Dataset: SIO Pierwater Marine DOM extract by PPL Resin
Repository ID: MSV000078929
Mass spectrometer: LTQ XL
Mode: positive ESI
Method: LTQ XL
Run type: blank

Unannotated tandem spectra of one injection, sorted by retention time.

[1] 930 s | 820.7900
605.3660;197, 735.3277;197, 743.9589;240, 751.2415;258, 755.0430;230, 758.6905;307, 776.3484;244, 777.1824;219, 778.3095;344, 784.7391;261, 788.3411;1000, 789.8575;245, 790.7186;361, 802.8058;273

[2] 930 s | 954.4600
597.4839;369, 742.3338;376, 795.2745;464, 834.1313;469, 878.0433;1000, 899.5205;429, 909.8871;376, 921.8901;719, 922.8693;950, 927.5189;569, 935.7268;594, 936.5926;848, 937.5587;408, 944.9753;434

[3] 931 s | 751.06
539.1616;136, 631.6428;143, 690.4153;163, 691.7234;171, 693.6069;176, 706.4255;439, 713.1419;221, 718.4298;469, 719.5058;1000, 724.9648;140, 732.4512;560, 733.4001;396, 734.8529;393, 735.6033;146

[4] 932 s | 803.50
413.3365;1000, 591.1523;225, 597.0928;210, 675.5016;503, 696.2938;235, 743.7081;260, 759.3373;199, 767.8073;442, 771.4410;892, 772.2928;220, 781.7281;228, 783.4620;294, 785.2637;596, 786.1215;200

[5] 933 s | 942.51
680.3304;141, 790.3555;94, 839.7262;94, 842.3344;88, 859.9441;128, 865.5494;147, 889.6330;152, 898.2847;136, 904.0350;99, 909.3212;188, 910.7202;226, 923.6143;177, 924.9714;199, 926.1349;1000

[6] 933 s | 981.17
767.9844;449, 848.2545;523, 852.9518;1000, 904.9141;342, 908.3636;528, 936.7471;296, 937.9845;265, 944.7998;384, 948.5021;239, 949.6011;706, 953.9366;275, 959.3567;276, 963.7158;332, 965.3608;347

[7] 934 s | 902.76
690.6713;246, 716.0446;215, 756.5944;243, 804.8635;215, 826.3939;292, 843.5466;198, 851.2098;213, 866.7078;605, 867.5581;258, 870.5617;420, 871.5152;357, 880.6467;292, 884.5386;1000, 886.7601;324

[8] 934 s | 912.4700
765.5250;590, 767.1364;258, 807.7842;417, 809.3960;357, 823.4040;268, 835.4335;218, 836.1404;530, 840.6989;227, 853.6456;522, 860.2569;267, 862.3230;266, 880.3148;1000, 893.9496;828, 900.3226;583

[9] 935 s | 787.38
543.6768;237, 575.3645;475, 658.9119;323, 659.5445;266, 710.9709;453, 726.2878;538, 737.5402;289, 739.8737;375, 749.3702;370, 751.3568;703, 755.3534;1000, 769.3564;727, 770.1411;310, 778.3740;361

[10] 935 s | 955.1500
743.4042;294, 827.1334;283, 838.8983;386, 874.6721;437, 878.8091;338, 881.5087;382, 887.2399;316, 894.6470;322, 901.3360;263, 910.9877;258, 918.8361;260, 922.4186;666, 923.6381;1000, 937.5559;463

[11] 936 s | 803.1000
638.5472;259, 674.6120;276, 675.5679;433, 715.5943;240, 744.4879;263, 759.0972;576, 764.8311;339, 767.5366;222, 770.4753;577, 771.4106;1000, 781.0616;220, 784.8524;544, 785.7537;316, 786.8093;302

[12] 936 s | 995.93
701.6847;270, 821.9644;388, 867.7903;573, 909.0222;264, 931.3811;433, 936.5333;306, 945.7778;503, 957.0017;273, 963.6128;1000, 977.0077;397, 977.7874;320, 978.4652;309, 979.2836;288, 985.3389;285

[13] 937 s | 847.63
631.4690;204, 633.5118;271, 719.2488;368, 771.1496;417, 773.3227;243, 785.6465;209, 803.5864;505, 815.5903;662, 829.4838;393, 830.3393;208, 832.3185;1000, 836.3262;330, 837.2405;271, 838.0464;229

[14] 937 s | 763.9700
533.4515;160, 635.4435;235, 683.3105;233, 690.2255;163, 718.5222;218, 719.4036;539, 725.3582;463, 727.2870;479, 729.3188;242, 731.4463;1000, 732.5341;438, 733.6199;313, 745.5019;667, 746.3978;319

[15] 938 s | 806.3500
413.4980;856, 414.3885;1000, 415.2326;373, 586.6427;187, 592.4015;279, 744.4970;167, 748.4445;212, 761.8173;213, 766.7379;212, 773.4778;275, 774.5573;576, 785.7498;305, 788.6224;373, 795.2820;330

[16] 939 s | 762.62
550.3293;203, 572.4616;215, 634.4344;184, 686.1613;197, 714.8194;227, 718.5870;423, 719.4896;1000, 724.1059;219, 726.5690;199, 730.5042;668, 731.4150;697, 744.2548;498, 745.4514;672, 749.8619;226

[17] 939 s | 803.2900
412.3253;217, 589.3788;232, 591.3651;295, 683.4802;208, 726.7484;199, 743.5031;306, 759.6318;492, 760.4091;202, 767.5218;302, 770.5675;388, 771.5264;1000, 774.6804;223, 784.8745;305, 785.6907;268

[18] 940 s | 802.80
451.3978;236, 717.4175;431, 726.1953;414, 727.1700;324, 728.5059;308, 735.2553;236, 758.5755;648, 759.4681;415, 766.0340;447, 770.3578;604, 771.5918;1000, 784.4418;638, 785.2979;854, 786.7623;346

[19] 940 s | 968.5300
720.8661;259, 756.4427;279, 778.1855;231, 861.1275;632, 874.1635;240, 878.4089;296, 887.0073;588, 898.0778;226, 919.2169;503, 923.4982;280, 936.3292;729, 950.5576;624, 952.5547;1000, 957.3021;241

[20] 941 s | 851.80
663.0732;248, 723.4374;634, 745.6603;307, 765.7552;438, 774.7170;349, 793.8410;442, 807.4166;335, 813.1710;568, 815.4824;532, 819.5115;1000, 821.5613;253, 822.3093;457, 831.0640;399, 833.4351;383

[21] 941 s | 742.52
657.6844;388, 667.6573;374, 668.5878;418, 669.5430;240, 681.6657;299, 682.3746;464, 698.4689;273, 704.1634;258, 710.1517;1000, 711.0389;876, 713.4980;244, 724.4946;636, 726.7249;290, 733.6894;286

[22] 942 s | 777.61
563.3375;199, 565.3941;347, 649.5150;258, 671.3760;177, 704.5872;187, 717.5016;198, 718.5418;267, 733.3044;579, 735.7361;283, 741.5073;362, 745.4262;904, 746.3454;423, 759.3943;1000, 770.6971;316

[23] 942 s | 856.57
664.4296;287, 729.3851;350, 754.4993;382, 779.6793;180, 781.9799;262, 784.3789;184, 789.1237;185, 810.1027;264, 811.6426;194, 818.1149;524, 824.4943;1000, 831.2571;176, 838.3344;488, 839.3865;310

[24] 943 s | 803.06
491.5814;331, 591.2958;249, 663.8415;238, 675.6035;472, 721.2559;272, 738.3908;288, 742.4234;321, 758.7882;502, 767.3955;411, 770.4622;895, 771.5211;1000, 784.4421;341, 785.4940;542, 787.0740;247

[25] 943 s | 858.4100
665.9163;290, 726.4829;214, 741.0578;250, 762.3942;258, 769.2640;209, 782.3422;272, 813.7033;270, 814.8992;599, 826.0806;1000, 826.9229;401, 828.1878;269, 840.4306;495, 842.2051;333, 849.3705;237

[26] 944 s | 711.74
321.2134;303, 413.3951;299, 499.3449;319, 635.2272;257, 647.4807;286, 651.5063;260, 653.0497;271, 666.8583;543, 673.3109;295, 676.4700;290, 679.5245;1000, 680.4996;710, 693.3730;600, 694.3407;510

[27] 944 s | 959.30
552.5043;310, 717.5772;316, 831.0118;434, 870.6108;500, 877.5803;1000, 882.6763;506, 899.5571;439, 911.7797;397, 922.5115;680, 926.6157;757, 940.6879;417, 944.8325;512, 947.7414;392, 949.8237;412

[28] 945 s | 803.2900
588.7720;204, 589.4601;245, 671.1604;230, 714.9072;270, 729.3599;252, 745.0519;296, 745.7960;186, 759.1303;697, 764.6153;206, 767.4109;277, 770.7012;318, 771.5339;795, 785.1877;1000, 786.0990;217

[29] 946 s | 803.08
412.3205;241, 587.3043;264, 675.4007;769, 687.1669;253, 726.5967;255, 728.4133;273, 739.7172;318, 741.2319;441, 759.7242;244, 770.3805;824, 771.4014;1000, 784.8669;683, 785.5042;244, 787.4412;286

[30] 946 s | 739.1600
541.2469;276, 610.5408;384, 664.4096;355, 679.5893;544, 680.9946;282, 694.5447;360, 695.4656;586, 700.6563;291, 702.5362;409, 706.6526;713, 707.5345;1000, 720.6442;837, 721.6010;581, 722.6006;314

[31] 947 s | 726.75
335.2638;312, 336.2468;427, 471.2626;523, 598.8105;321, 599.4278;413, 682.4311;554, 683.4326;314, 690.0608;295, 691.6616;383, 694.4241;571, 695.4922;1000, 708.4449;464, 709.3571;597, 710.5469;304

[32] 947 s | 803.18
589.0609;197, 675.5599;254, 726.8766;155, 729.8563;180, 731.2564;148, 742.4100;131, 743.6243;196, 758.5036;137, 767.6572;121, 770.5259;313, 771.5146;1000, 784.7688;412, 785.5304;242, 794.0186;159

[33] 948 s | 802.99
590.3242;352, 674.7101;263, 675.3906;296, 738.5847;313, 742.1074;265, 745.2520;571, 758.1359;241, 758.9167;315, 759.6822;328, 770.5707;891, 771.4761;1000, 784.4734;655, 785.5240;629, 794.0585;245

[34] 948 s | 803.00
547.1945;273, 703.5436;233, 715.6688;244, 726.6067;261, 738.3748;243, 749.3941;229, 758.1169;303, 759.6512;269, 770.5849;781, 771.5871;716, 784.5645;717, 785.5084;1000, 787.5453;490, 796.7554;335

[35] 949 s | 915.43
783.5883;235, 787.2857;493, 838.7560;429, 855.3489;274, 856.7232;363, 870.7703;573, 871.4650;283, 877.3293;240, 879.4218;562, 883.4117;1000, 896.3889;353, 897.5700;267, 898.5638;708, 903.1570;212

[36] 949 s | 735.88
589.6676;228, 607.5128;401, 615.6706;376, 629.2106;251, 647.5670;331, 677.3149;251, 691.4578;391, 699.4906;450, 703.4074;1000, 704.5125;441, 705.6509;223, 717.4267;670, 718.5627;479, 726.0999;267

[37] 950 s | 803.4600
413.2732;219, 591.1890;273, 671.6734;177, 707.8908;251, 710.9532;317, 742.6124;196, 744.9827;396, 757.0635;364, 758.9662;391, 767.5512;222, 771.4739;1000, 772.6019;216, 781.7916;191, 785.9460;447

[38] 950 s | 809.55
595.5828;155, 619.4623;151, 652.5045;212, 708.8007;165, 724.2603;268, 733.4411;293, 751.0543;196, 762.9270;212, 771.1902;219, 773.0478;343, 773.7780;302, 777.4398;1000, 791.5017;570, 792.5048;225

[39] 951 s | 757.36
545.2183;282, 629.3272;180, 681.1381;178, 697.7514;214, 698.7686;380, 712.8690;575, 713.6639;240, 720.5422;333, 721.5186;471, 724.5991;455, 725.5718;1000, 739.4841;538, 740.8122;208, 748.8058;180

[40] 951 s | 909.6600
577.3162;393, 697.4125;412, 719.2485;455, 781.4853;647, 833.4046;466, 846.9418;342, 865.0023;338, 871.7769;631, 873.6715;342, 877.5632;1000, 883.2830;502, 888.7485;495, 891.5809;554, 892.8568;530

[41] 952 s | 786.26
658.1229;287, 684.8484;332, 709.7392;296, 712.9442;293, 735.1336;376, 736.3475;301, 741.4439;517, 753.5344;868, 754.4105;671, 757.2267;402, 767.4069;451, 768.3349;1000, 769.6684;432, 770.4771;396

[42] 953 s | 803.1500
611.4382;199, 629.7921;185, 712.4568;303, 741.7252;157, 743.6434;142, 755.5009;235, 758.6292;428, 759.5695;247, 770.3679;286, 771.6141;1000, 773.0925;157, 784.4565;323, 785.6093;362, 794.8900;163

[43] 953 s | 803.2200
591.2564;328, 675.5139;536, 691.2020;204, 721.9411;188, 727.1553;242, 739.6424;172, 744.6778;384, 759.1748;343, 770.5799;572, 771.5100;1000, 784.3929;175, 785.5425;593, 786.8038;202, 794.7276;333

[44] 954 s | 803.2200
568.2056;175, 589.1743;278, 640.9290;210, 655.2996;172, 675.5213;170, 686.0797;237, 721.4343;250, 740.3032;236, 757.6302;198, 758.8627;328, 770.5338;789, 771.4865;1000, 785.5871;271, 787.4344;265

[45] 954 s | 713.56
323.3193;354, 499.1640;212, 501.5793;203, 585.4509;291, 637.1456;426, 651.5132;215, 653.2606;488, 654.4361;377, 655.4822;231, 668.8784;284, 669.6038;340, 681.5266;983, 695.3484;1000, 704.3585;291

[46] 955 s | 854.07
463.3946;160, 533.2211;149, 582.3633;158, 722.4984;191, 747.4675;201, 809.4827;441, 811.5181;151, 821.5035;1000, 822.4599;298, 823.6415;165, 835.1329;600, 836.4660;584, 842.9440;178, 845.2463;254

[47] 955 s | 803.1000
590.4765;355, 641.4942;532, 675.5954;397, 700.0840;460, 745.1543;450, 753.9507;490, 764.6705;406, 766.6082;447, 770.4355;949, 771.3761;751, 784.0135;370, 784.9091;1000, 785.6269;526, 786.4156;387

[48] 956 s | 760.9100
633.3829;352, 654.5140;271, 684.6127;375, 699.2379;370, 718.5620;288, 724.5678;446, 725.6417;416, 728.4379;743, 729.4169;998, 731.4848;301, 742.4831;413, 743.3349;1000, 744.3365;459, 751.8121;270

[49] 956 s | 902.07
405.4415;159, 533.4162;185, 561.3616;274, 689.7260;180, 825.8079;210, 858.6099;178, 863.8174;347, 865.5544;179, 869.4808;632, 870.4843;402, 879.8818;345, 883.4762;1000, 885.4500;214, 887.7884;209

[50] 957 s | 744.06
529.3903;179, 531.5958;284, 615.5522;182, 679.6509;296, 683.3892;217, 699.3339;444, 707.5125;422, 711.3325;1000, 712.3973;370, 721.7772;173, 725.4310;461, 726.5070;417, 728.4938;372, 732.5687;270

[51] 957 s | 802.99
609.3708;257, 675.7454;199, 739.3648;212, 752.2499;335, 759.5183;281, 766.5810;287, 770.5483;759, 771.4393;1000, 773.1062;269, 773.7587;194, 775.7759;209, 784.4230;413, 785.4411;659, 795.0864;504

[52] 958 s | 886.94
744.7048;250, 755.3713;335, 810.9632;342, 842.5430;342, 843.7308;302, 848.3702;464, 854.5844;1000, 855.4935;994, 856.5884;278, 857.4319;450, 865.5453;255, 868.4500;597, 869.4147;630, 872.3249;398

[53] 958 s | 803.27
591.1655;537, 675.5557;244, 689.5309;259, 740.2202;248, 743.8851;312, 744.7181;254, 757.9012;361, 758.7773;320, 759.5020;292, 770.4750;421, 771.4879;1000, 784.5035;280, 785.4473;780, 787.2099;466

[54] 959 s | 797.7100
585.2879;446, 643.6477;198, 669.2971;1000, 670.2774;195, 723.4754;200, 724.4557;200, 738.6041;290, 761.5586;192, 765.5230;422, 766.4001;397, 779.1074;448, 780.2213;205, 781.0076;223, 787.4141;210

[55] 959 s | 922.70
676.9191;209, 794.6752;236, 804.3787;245, 837.8060;310, 848.8749;218, 862.3578;286, 863.6160;346, 877.6915;255, 878.6745;283, 883.7595;469, 890.4560;814, 904.2056;1000, 905.5043;254, 914.6878;253

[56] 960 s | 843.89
569.2092;191, 715.6214;341, 741.2977;287, 762.1351;177, 779.3464;344, 790.0264;329, 799.3209;185, 800.5954;273, 805.4696;220, 811.4551;617, 812.4360;1000, 813.2533;216, 825.4424;433, 827.7618;328

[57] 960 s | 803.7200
413.4244;1000, 591.4820;53, 675.4761;40, 718.2733;31, 729.4827;36, 745.3867;45, 759.4994;46, 765.3491;29, 771.4304;131, 772.3837;72, 781.4965;44, 785.4106;127, 786.3439;44, 793.7175;32

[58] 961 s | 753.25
541.3143;221, 565.0055;240, 625.3817;802, 677.4824;305, 691.6846;216, 707.2533;254, 709.4214;449, 714.6260;304, 717.5473;360, 720.7742;851, 721.5748;1000, 734.7795;533, 735.7089;522, 736.8051;368

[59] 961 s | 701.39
489.1226;260, 511.2589;231, 573.3101;245, 595.4309;227, 598.6024;222, 624.9711;379, 641.2748;263, 642.7204;322, 643.3820;242, 657.4219;662, 663.3383;383, 665.4329;254, 669.2966;1000, 683.4927;641

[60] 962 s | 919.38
753.2195;332, 802.0877;412, 859.7862;667, 874.6229;617, 875.4868;600, 880.9681;652, 883.4235;555, 887.6765;1000, 900.8403;422, 901.5584;327, 902.6436;332, 908.8642;424, 910.4144;423, 912.0214;727

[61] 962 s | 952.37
849.6790;478, 854.3442;503, 871.4965;508, 872.5118;650, 875.6130;725, 887.8515;779, 888.6517;494, 908.7709;588, 916.4688;500, 919.6542;654, 920.6407;499, 921.7650;1000, 935.5080;515, 939.9437;840

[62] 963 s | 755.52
565.1896;195, 627.4086;185, 640.6092;180, 678.7477;239, 691.5516;188, 695.2663;284, 711.1879;376, 717.2326;218, 723.4879;920, 724.4379;236, 737.4536;1000, 738.4648;272, 739.4307;267, 747.0012;222

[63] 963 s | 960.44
856.8502;452, 864.1729;438, 896.0654;847, 913.6595;547, 915.7599;681, 926.9340;478, 927.7057;587, 928.3119;452, 938.2504;1000, 941.7300;570, 942.3975;952, 943.6509;709, 944.4907;719, 948.9797;583

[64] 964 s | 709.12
497.3777;200, 521.3328;177, 633.0934;193, 635.3165;160, 649.7758;155, 664.5875;402, 665.3952;415, 670.3034;365, 673.1492;244, 676.3995;734, 677.3705;1000, 690.3935;364, 691.5143;308, 692.6009;231

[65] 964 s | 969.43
639.4391;258, 757.5825;224, 818.6396;405, 841.1932;279, 860.6383;230, 892.8598;427, 909.2104;310, 911.2775;307, 926.4777;234, 933.5455;371, 937.7565;280, 950.7615;636, 951.4860;338, 953.4614;1000

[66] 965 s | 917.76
787.7064;315, 789.6581;284, 798.2387;309, 822.3384;242, 841.0698;1000, 844.8544;245, 858.3353;294, 872.7558;286, 879.3817;373, 885.4776;798, 886.2570;257, 894.4098;253, 899.6246;459, 900.7936;506

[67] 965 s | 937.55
725.4515;368, 846.6520;302, 861.0445;426, 879.2037;516, 882.8578;297, 884.4956;297, 892.6456;427, 894.5433;665, 901.0256;377, 905.3691;1000, 912.3077;410, 919.5542;409, 920.5700;768, 921.6584;663

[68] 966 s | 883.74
527.4456;287, 681.6284;300, 747.3793;309, 755.7259;501, 763.3735;298, 777.3831;395, 787.2491;358, 788.7431;307, 845.5526;521, 851.3523;872, 852.3087;493, 860.3958;1000, 865.2297;422, 868.8592;428

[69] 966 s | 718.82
590.3618;361, 633.3906;330, 642.5721;336, 645.4510;313, 655.4105;402, 659.2798;310, 674.7258;412, 675.4728;413, 680.4793;575, 683.6176;280, 686.4434;828, 687.5053;1000, 700.4692;571, 701.4249;517

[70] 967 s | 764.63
509.4010;187, 608.8606;172, 645.6092;174, 663.3880;161, 691.6182;169, 704.6300;316, 719.4260;149, 720.4662;246, 732.2920;1000, 733.3909;683, 734.0076;147, 746.2571;308, 747.5881;481, 748.5790;165

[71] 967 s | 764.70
552.1288;359, 570.4186;232, 589.0659;298, 629.9767;243, 637.2695;279, 683.1105;309, 728.0071;347, 732.5063;606, 733.5302;814, 742.8321;369, 746.3892;678, 747.4661;1000, 748.5016;309, 755.9650;373

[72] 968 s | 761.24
684.8495;371, 687.2851;420, 697.7083;355, 716.8183;245, 717.4832;370, 725.4615;277, 728.3831;518, 729.0782;392, 729.7096;512, 731.3688;248, 741.9463;321, 743.1944;1000, 744.3410;356, 750.1440;295

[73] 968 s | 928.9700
504.3862;349, 662.3624;302, 714.7010;399, 738.2081;410, 773.0220;332, 869.0751;402, 888.4932;312, 890.7906;864, 891.7726;383, 896.5677;1000, 909.8182;362, 910.4730;762, 911.9775;379, 918.9011;401

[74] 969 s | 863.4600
528.3826;564, 612.2935;355, 647.7310;418, 649.4426;534, 671.5316;518, 692.3961;443, 799.3349;609, 821.0361;408, 825.2136;579, 827.5493;872, 831.7277;1000, 835.2523;483, 845.3729;882, 849.3108;452

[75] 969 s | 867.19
738.8619;269, 747.1716;286, 753.2754;262, 793.6553;277, 822.4614;368, 828.8254;475, 830.7313;439, 834.6223;426, 835.5903;1000, 844.4885;279, 846.4687;301, 848.3360;417, 849.4417;790, 850.6074;320

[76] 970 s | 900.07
540.7045;246, 670.0888;262, 686.0450;314, 757.8401;270, 809.4268;259, 823.5404;408, 839.7247;375, 863.8721;361, 867.4602;548, 868.6252;672, 881.6114;1000, 882.7725;548, 888.3199;337, 890.7924;291

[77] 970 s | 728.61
600.3093;330, 651.9300;258, 654.5787;252, 669.1247;240, 683.8123;355, 684.5270;375, 692.5338;257, 696.4058;1000, 697.4793;598, 706.2056;415, 709.8759;311, 710.5396;597, 711.6866;276, 712.6454;313

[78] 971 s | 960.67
747.2105;197, 748.1602;288, 883.9298;325, 886.4295;323, 888.5168;214, 922.3374;272, 928.5253;1000, 929.1312;176, 933.3599;285, 938.1858;410, 942.2163;428, 943.6724;255, 944.2961;182, 949.2642;237

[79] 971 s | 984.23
720.5470;276, 824.9244;270, 876.2716;243, 880.3586;229, 911.1027;393, 925.6465;327, 939.6617;441, 951.6782;1000, 961.1996;448, 962.1934;241, 968.0757;726, 969.6071;257, 971.3390;455, 973.2429;230

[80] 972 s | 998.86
742.1362;337, 785.7177;334, 834.2230;338, 871.6248;360, 883.3367;345, 908.4729;337, 919.2654;321, 922.1603;367, 940.0487;287, 943.5608;294, 966.5808;288, 980.6992;284, 983.5538;1000, 984.5271;996

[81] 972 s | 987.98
519.4277;243, 773.4095;342, 898.6697;393, 907.8389;422, 923.1487;485, 924.1458;380, 938.3118;363, 949.9205;1000, 955.5369;521, 958.6509;838, 966.7598;239, 969.5226;474, 972.5958;362, 987.9872;410

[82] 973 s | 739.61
525.4919;268, 549.6236;158, 643.2955;210, 646.2957;179, 651.3701;268, 662.8636;213, 679.5652;240, 681.2618;299, 695.3918;168, 703.4962;265, 707.3491;1000, 708.5409;279, 721.3941;510, 730.3331;258

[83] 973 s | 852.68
641.2482;154, 661.3569;176, 767.2562;209, 776.1229;476, 792.3494;196, 808.7952;426, 820.2828;1000, 821.4310;289, 830.7717;211, 834.4937;324, 835.4344;212, 841.4725;172, 842.5424;182, 843.1894;202

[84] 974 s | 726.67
343.3423;279, 471.3669;720, 598.4373;402, 599.1916;1000, 621.0588;289, 641.3370;456, 649.8611;439, 653.5135;266, 681.9982;550, 694.3264;729, 695.2158;677, 708.4893;433, 709.2689;563, 711.2518;493

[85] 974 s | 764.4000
414.2640;233, 462.3184;269, 557.9119;280, 644.5692;226, 674.1127;295, 701.5779;247, 704.3297;618, 728.2372;304, 731.7664;715, 732.6301;1000, 745.5541;253, 746.4293;668, 747.7055;327, 752.3901;241

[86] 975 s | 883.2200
671.4593;297, 689.4601;276, 755.3761;232, 795.5620;234, 800.8270;253, 807.1621;326, 839.1168;232, 840.0316;250, 844.6010;352, 847.6965;239, 850.5040;428, 851.5283;1000, 852.9630;431, 864.6148;242

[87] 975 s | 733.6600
413.3780;271, 521.3971;162, 657.0269;348, 659.4039;304, 673.6172;210, 674.6656;249, 688.7532;276, 689.4424;336, 695.4599;304, 701.4030;1000, 702.4146;542, 715.3676;656, 716.8213;427, 723.6196;252

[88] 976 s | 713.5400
323.2097;193, 523.3813;160, 637.1193;482, 654.8168;156, 668.0878;319, 669.1022;515, 670.1234;270, 675.2491;156, 677.4528;363, 681.2947;1000, 682.4025;536, 690.9562;215, 695.3754;746, 697.3827;504

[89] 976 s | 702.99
312.3011;209, 489.3450;220, 575.3226;344, 601.3456;245, 626.2049;496, 627.2910;273, 641.3978;190, 644.7001;220, 658.3753;413, 659.4573;456, 670.4043;947, 671.4309;1000, 684.3898;576, 685.5113;574

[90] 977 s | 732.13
625.4781;150, 655.4361;170, 658.2587;156, 670.4736;322, 671.4283;195, 672.4966;199, 673.7723;153, 687.5851;242, 688.3923;194, 699.2833;374, 700.2912;1000, 713.3716;498, 714.5066;269, 722.9391;212

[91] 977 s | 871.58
659.0504;303, 679.3904;230, 707.2249;340, 709.6744;231, 735.4719;268, 743.5490;496, 789.9027;412, 794.9042;280, 812.9611;460, 827.5684;581, 835.6969;609, 839.5308;1000, 841.4453;412, 853.5422;411
